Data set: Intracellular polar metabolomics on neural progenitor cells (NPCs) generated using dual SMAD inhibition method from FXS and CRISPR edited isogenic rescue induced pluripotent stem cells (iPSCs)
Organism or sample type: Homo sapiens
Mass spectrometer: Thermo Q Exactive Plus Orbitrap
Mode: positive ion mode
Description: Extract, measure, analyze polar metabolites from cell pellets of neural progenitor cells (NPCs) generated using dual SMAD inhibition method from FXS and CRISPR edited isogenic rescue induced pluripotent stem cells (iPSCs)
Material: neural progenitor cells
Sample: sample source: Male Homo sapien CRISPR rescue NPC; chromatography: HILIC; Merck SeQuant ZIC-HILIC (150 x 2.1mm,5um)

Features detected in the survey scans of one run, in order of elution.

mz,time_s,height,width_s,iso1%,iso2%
192.138,548,6.0e4,16,-,-
144.065,549,4.6e5,19,-,-
324.059,549,1.8e5,13,-,-
282.118,549,1.0e5,14,-,-
652.051,549,7.7e4,13,-,-
156.991,549,7.0e4,40,-,-
71.061,549,6.7e4,37,-,-
615.154,551,1.3e5,9,-,-
97.029,551,9.4e4,16,-,-
152.022,551,7.8e4,11,-,-
278.247,551,5.6e4,10,-,-
253.147,551,5.5e4,11,-,-
120.102,552,2.4e5,63,-,-
188.139,552,8.6e4,33,-,-
282.202,552,6.9e4,26,-,-
136.048,552,6.1e4,11,-,-
180.044,552,5.3e4,13,-,-
70.066,553,4.7e5,36,-,-
167.081,553,3.8e5,20,-,-
254.150,553,8.8e4,22,-,-
105.106,553,8.4e4,20,-,-
163.144,553,7.0e4,22,-,-
204.134,553,7.0e4,16,-,-
279.686,553,5.7e4,16,-,-
128.090,553,5.7e4,22,-,-
116.127,553,5.6e4,30,-,-
251.096,553,5.5e4,9,-,-
152.082,553,5.4e4,60,-,-
298.197,553,4.7e4,10,-,-
183.080,555,1.1e5,17,-,-
358.218,555,8.2e4,10,-,-
185.165,555,6.9e4,40,-,-
216.088,555,6.8e4,19,-,-
195.133,555,6.6e4,10,-,-
89.073,555,5.5e4,16,-,-
212.212,556,1.2e5,49,-,-
150.102,556,6.8e4,22,-,-
160.181,556,6.0e4,20,-,-
128.954,556,5.5e4,10,-,-
236.139,558,1.5e5,20,-,-
118.082,558,1.4e5,24,-,-
208.144,558,1.3e5,60,-,-
268.186,558,1.1e5,14,-,-
235.155,558,1.0e5,16,-,-
190.992,558,1.0e5,7,-,-
118.134,558,8.3e4,32,-,-
330.072,558,7.5e4,30,-,-
112.112,558,7.2e4,34,-,-
159.092,558,6.9e4,16,-,-
148.087,558,6.8e4,53,-,-
225.144,558,6.6e4,19,-,-
202.107,558,6.5e4,16,-,-
200.139,558,6.5e4,34,-,-
196.108,558,5.2e4,9,-,-
128.082,558,5.1e4,10,-,-
173.201,558,4.6e4,29,-,-
156.065,558,3.9e4,9,-,-
231.097,559,2.2e5,14,-,-
147.092,559,6.9e4,52,-,-
184.108,559,6.8e4,43,-,-
206.129,559,6.8e4,39,-,-
103.123,559,6.1e4,30,-,-
218.150,559,6.0e4,11,-,-
153.121,559,6.0e4,17,-,-
273.253,559,5.7e4,14,-,-
140.107,559,4.7e4,40,-,-
328.207,559,4.6e4,9,-,-
400.146,559,4.3e4,10,-,-
241.985,561,2.4e5,10,-,-
185.990,561,1.4e5,10,-,-
208.133,561,6.8e4,137,-,-
208.108,561,6.0e4,37,-,-
130.097,561,4.5e4,9,-,-
209.149,562,2.0e5,23,-,-
385.058,562,1.3e5,9,-,-
205.022,562,1.3e5,10,-,-
220.999,562,1.1e5,7,-,-
347.074,562,8.1e4,6,-,-
339.949,562,7.5e4,6,-,-
255.154,562,6.6e4,17,-,-
268.089,562,5.1e4,52,-,-
126.128,562,4.6e4,37,-,-
214.155,562,4.1e4,9,-,-
305.027,564,2.6e5,9,-,-
364.993,564,1.8e5,9,-,-
488.002,564,1.1e5,7,-,-
325.092,564,1.1e5,7,-,-
120.966,564,1.1e5,17,-,-
142.106,564,6.7e4,60,-,-
131.082,564,6.5e4,63,-,-
148.108,564,6.0e4,24,-,-
395.160,564,5.7e4,14,-,-
466.020,565,2.6e5,9,-,-
353.114,565,6.3e4,9,-,-
424.064,566,1.6e5,7,-,-
218.129,566,8.9e4,62,-,-
212.084,566,7.5e4,20,-,-
129.055,566,5.2e4,10,-,-
196.144,566,4.7e4,10,-,-
365.207,566,4.6e4,13,-,-
112.040,568,6.0e4,66,-,-
127.050,568,5.3e4,45,-,-
163.116,568,4.4e4,13,-,-
422.978,569,2.1e5,10,-,-
545.986,569,7.9e4,9,-,-
482.945,569,7.4e4,6,-,-
444.960,569,7.2e4,10,-,-
417.376,569,5.1e4,20,-,-
321.951,571,8.7e4,10,-,-
131.053,571,6.3e4,23,-,-
184.097,571,5.3e4,26,-,-
136.067,571,4.1e4,16,-,-
299.970,572,2.6e5,23,-,-
335.073,572,9.3e4,9,-,-
301.131,572,6.7e4,11,-,-
401.918,574,7.6e4,26,-,-
178.072,574,5.7e4,24,-,-
277.062,574,5.3e4,30,-,-
258.110,574,4.5e4,14,-,-
147.055,574,4.0e4,29,-,-
227.102,574,3.9e4,29,-,-
115.050,574,3.8e4,17,-,-
118.082,575,1.3e5,16,-,-
309.094,575,8.6e4,43,-,-
502.944,575,7.8e4,14,-,-
216.087,575,5.9e4,17,-,-
283.175,575,4.0e4,11,-,-
379.936,576,2.3e5,17,-,-
150.077,576,1.5e5,53,-,-
439.902,576,8.9e4,24,-,-
599.836,576,6.4e4,11,-,-
134.027,576,6.2e4,7,-,-
359.936,576,6.0e4,14,-,-
256.927,576,5.5e4,17,-,-
177.957,576,4.7e4,10,-,-
203.006,578,1.9e5,180,-,-
459.902,578,1.5e5,13,-,-
519.869,578,6.4e4,19,-,-
275.934,578,5.2e4,22,-,-
160.043,578,5.1e4,10,-,-
122.060,578,4.2e4,42,-,-
237.123,578,4.1e4,10,-,-
97.040,578,3.6e4,9,-,-
416.860,579,1.4e5,17,-,-
319.072,579,1.3e5,11,-,-
138.091,579,6.0e4,66,-,-
269.211,579,5.3e4,14,-,-
438.842,579,4.6e4,13,-,-
168.138,579,4.4e4,23,-,-
150.055,579,3.9e4,16,-,-
127.058,581,1.3e5,67,-,-
118.082,581,1.1e5,20,-,-
183.077,581,4.8e4,30,-,-
117.066,581,4.6e4,9,-,-
212.103,582,7.6e4,22,-,-
358.875,582,6.3e4,19,-,-
131.113,582,5.2e4,9,-,-
237.196,582,4.6e4,40,-,-
161.071,582,4.1e4,16,-,-
132.115,584,6.7e4,17,-,-
273.037,584,5.3e4,11,-,-
263.081,584,5.3e4,26,-,-
118.092,584,5.2e4,30,-,-
324.059,585,4.6e5,11,-,-
447.067,585,4.3e5,13,14,-
336.894,585,1.6e5,22,-,-
202.107,585,6.7e4,69,-,-
172.112,585,6.0e4,27,-,-
357.933,585,5.4e4,23,-,-
167.093,585,5.2e4,6,-,-
190.134,585,5.0e4,24,-,-
132.089,585,3.7e4,11,-,-
154.086,587,2.4e5,30,-,-
396.860,587,1.2e5,19,-,-
87.044,587,4.9e4,26,-,-
418.842,587,4.3e4,16,-,-
91.055,588,1.0e5,11,-,-
389.131,588,6.0e4,9,-,-
177.095,588,5.7e4,17,-,-
185.165,588,4.3e4,9,-,-
316.894,589,1.2e5,22,-,-
106.111,589,7.2e4,21,-,-
150.112,589,4.9e4,32,-,-
152.090,589,4.8e4,16,-,-
117.139,589,4.4e4,7,-,-
148.108,589,4.3e4,17,-,-
300.983,589,4.1e4,9,-,-
206.067,589,3.4e4,11,-,-
240.142,591,5.6e4,30,-,-
296.045,591,5.1e4,46,-,-
142.948,591,4.6e4,10,-,-
228.123,591,4.2e4,13,-,-
97.040,591,4.1e4,11,-,-
104.112,592,9.2e4,19,-,-
104.097,592,5.4e4,11,-,-
215.094,592,5.0e4,27,-,-
91.054,594,8.9e4,7,-,-
212.084,594,7.3e4,20,-,-
104.113,594,5.2e4,10,-,-
156.138,594,4.4e4,43,-,-
104.141,594,4.4e4,10,-,-
429.278,594,3.8e4,13,-,-
422.035,595,4.3e5,14,12,-
584.088,595,4.0e5,11,18,-
212.105,595,8.5e4,27,-,-
87.056,595,6.7e4,26,-,-
589.044,595,6.0e4,7,-,-
567.062,595,5.9e4,7,-,-
567.969,595,5.9e4,11,-,-
166.046,595,4.4e4,6,-,-
97.029,597,1.3e5,16,-,-
137.107,597,6.7e4,115,-,-
82.066,597,6.0e4,161,-,-
72.045,597,5.7e4,62,-,-
383.217,597,5.3e4,43,-,-
88.040,597,5.0e4,10,-,-
365.207,597,4.8e4,29,-,-
73.085,597,4.1e4,11,-,-
529.971,598,3.3e5,19,31,19
137.059,598,3.2e5,116,-,-
303.137,598,1.7e5,6,-,-
137.071,598,1.6e5,13,-,-
234.133,598,1.4e5,56,-,-
136.056,598,1.0e5,37,-,-
347.149,598,8.0e4,34,-,-
195.132,598,7.6e4,26,-,-
182.084,598,7.2e4,27,-,-
136.067,598,7.2e4,24,-,-
627.948,598,6.5e4,19,-,-
348.070,598,6.4e4,36,-,-
208.108,598,5.3e4,10,-,-
222.124,598,5.3e4,13,-,-
237.123,598,4.4e4,10,-,-
223.107,598,4.4e4,10,-,-
100.051,598,4.2e4,19,-,-
420.106,599,4.5e5,11,22,-
134.026,599,9.4e4,11,-,-
388.341,599,5.8e4,59,-,-
205.154,599,5.3e4,16,-,-
398.068,601,3.0e5,10,16,-
222.116,601,1.8e5,93,-,-
570.998,601,1.0e5,19,-,-
617.696,601,9.8e4,19,-,-
291.064,602,3.5e5,13,-,-
219.043,602,2.8e5,10,-,-
577.184,602,2.5e5,10,-,-
91.523,602,1.5e5,11,-,-
731.184,602,1.3e5,9,-,-
134.027,602,1.0e5,7,-,-
136.067,602,8.7e4,10,-,-
225.123,602,6.0e4,14,-,-
291.129,604,3.6e5,10,-,-
144.048,604,2.2e5,30,-,-
538.083,604,9.2e4,10,-,-
174.022,604,6.2e4,10,-,-
163.098,604,5.7e4,33,-,-
116.127,604,4.9e4,20,-,-
177.095,604,4.7e4,22,-,-
618.448,605,1.5e5,13,-,-
618.573,605,6.1e4,9,-,-
178.035,605,4.3e4,16,-,-
150.091,605,3.8e4,14,-,-
617.822,607,2.4e5,23,74,-
303.064,608,4.7e5,17,10,-
617.947,608,4.0e5,16,-,-
618.072,608,3.2e5,23,-,-
823.760,608,1.6e5,10,-,-
119.084,608,8.3e4,174,-,-
823.928,608,7.6e4,11,-,-
134.045,608,6.3e4,9,-,-
212.118,608,5.6e4,16,-,-
184.097,608,4.6e4,13,-,-
705.795,609,9.8e4,20,-,-
744.082,609,8.9e4,11,-,-
139.098,609,6.9e4,27,-,-
214.126,609,5.8e4,20,-,-
705.938,611,3.1e5,13,-,-
706.224,611,3.1e5,17,-,-
706.368,611,2.8e5,11,-,-
823.593,611,1.3e5,14,-,-
706.654,611,7.0e4,16,-,-
277.061,611,5.6e4,40,-,-
157.061,611,5.2e4,23,-,-
87.044,611,4.7e4,13,-,-
150.112,611,4.4e4,6,-,-
313.176,611,4.3e4,9,-,-
706.081,612,3.3e5,17,-,-
766.697,612,6.5e4,14,-,-
220.003,612,5.2e4,20,-,-
128.107,612,3.6e4,14,-,-
133.079,612,3.5e4,21,-,-
287.087,614,4.2e5,11,-,-
158.045,614,2.5e5,13,-,-
618.197,614,2.4e5,14,-,-
269.076,614,1.9e5,10,-,-
241.081,614,1.6e5,10,-,-
263.087,614,1.6e5,11,-,-
136.039,614,5.6e4,10,-,-
102.055,615,3.6e5,17,-,-
343.053,615,2.0e5,11,-,-
706.511,615,1.9e5,19,-,-
631.170,615,1.0e5,7,-,-
195.076,615,7.1e4,11,-,-
232.083,615,6.7e4,62,-,-
245.076,615,6.7e4,9,-,-
75.056,615,4.8e4,52,-,-
88.040,617,8.5e4,12,-,-
200.139,617,5.0e4,75,-,-
712.148,617,4.6e4,11,-,-
158.117,617,4.6e4,85,-,-
136.067,618,7.8e4,36,-,-
120.081,618,6.0e4,143,-,-
164.070,618,5.7e4,10,-,-
148.108,618,5.1e4,39,-,-
116.126,618,3.3e4,10,-,-
277.103,619,1.0e5,11,-,-
222.123,619,7.6e4,88,-,-
236.139,621,5.4e4,89,-,-
192.102,621,4.1e4,9,-,-
223.154,621,3.8e4,10,-,-
150.077,622,1.3e5,9,-,-
396.860,622,7.2e4,43,-,-
134.045,622,6.2e4,9,-,-
280.186,622,4.1e4,20,-,-
212.103,624,6.4e4,27,-,-
101.060,624,3.9e4,10,-,-
83.086,624,3.5e4,13,-,-
336.139,625,8.5e4,9,-,-
291.082,625,5.5e4,9,-,-
105.074,625,5.5e4,17,-,-
373.911,625,3.7e4,10,-,-
118.082,627,1.2e5,55,-,-
316.894,627,1.0e5,82,-,-
338.876,627,5.9e4,50,-,-
159.092,627,5.4e4,17,-,-
118.092,627,4.8e4,33,-,-
570.998,627,4.6e4,12,-,-
122.077,627,3.9e4,14,-,-
197.128,628,2.4e5,48,-,-
528.149,628,2.3e5,12,-,-
147.092,628,1.1e5,27,-,-
180.113,628,1.1e5,82,-,-
275.934,628,5.8e4,36,-,-
438.117,628,5.5e4,10,-,-
190.134,628,5.3e4,35,-,-
178.072,628,5.2e4,23,-,-
484.276,628,4.3e4,12,-,-
156.065,628,4.3e4,6,-,-
168.138,628,4.3e4,10,-,-
189.160,628,3.8e4,12,-,-
162.102,630,3.3e5,48,-,-
167.118,630,3.0e5,42,-,-
163.086,630,2.1e5,53,-,-
121.076,630,1.9e5,49,-,-
175.086,630,1.4e5,74,-,-
123.092,630,1.3e5,152,-,-
166.134,630,1.3e5,26,-,-
192.149,630,7.1e4,39,-,-
212.105,630,6.5e4,35,-,-
313.175,630,4.5e4,29,-,-
156.138,630,4.4e4,23,-,-
221.092,630,4.1e4,22,-,-
233.092,630,4.0e4,13,-,-
71.061,630,3.5e4,10,-,-
179.118,631,3.6e5,71,13,-
174.102,631,2.7e5,42,-,-
193.097,631,2.6e5,105,-,-
135.092,631,1.7e5,45,-,-
210.124,631,1.4e5,55,-,-
191.081,631,1.2e5,98,-,-
204.123,631,9.8e4,35,-,-
196.144,631,7.9e4,85,-,-
340.080,631,7.5e4,7,-,-
208.108,631,5.8e4,117,-,-
206.081,631,5.6e4,37,-,-
181.133,631,5.2e4,43,-,-
167.093,631,5.1e4,12,-,-
237.196,631,5.0e4,27,-,-
220.003,631,4.8e4,9,-,-
278.247,631,4.4e4,56,-,-
150.091,631,4.3e4,13,-,-
196.097,631,4.2e4,17,-,-
215.094,631,4.1e4,16,-,-
209.128,631,4.1e4,25,-,-
142.134,631,3.6e4,9,-,-
710.363,632,3.0e5,22,-,-
709.646,632,2.2e5,16,51,-
203.150,632,2.0e5,20,-,-
827.753,632,1.3e5,14,57,-
149.107,632,1.0e5,33,-,-
190.097,632,8.8e4,99,-,-
206.102,632,5.7e4,56,-,-
418.842,632,5.0e4,49,-,-
166.046,632,4.7e4,39,-,-
156.149,632,4.5e4,26,-,-
152.082,632,4.4e4,19,-,-
91.055,634,1.2e5,58,-,-
221.186,634,8.0e4,39,-,-
206.129,634,5.8e4,91,-,-
429.278,634,3.8e4,9,-,-
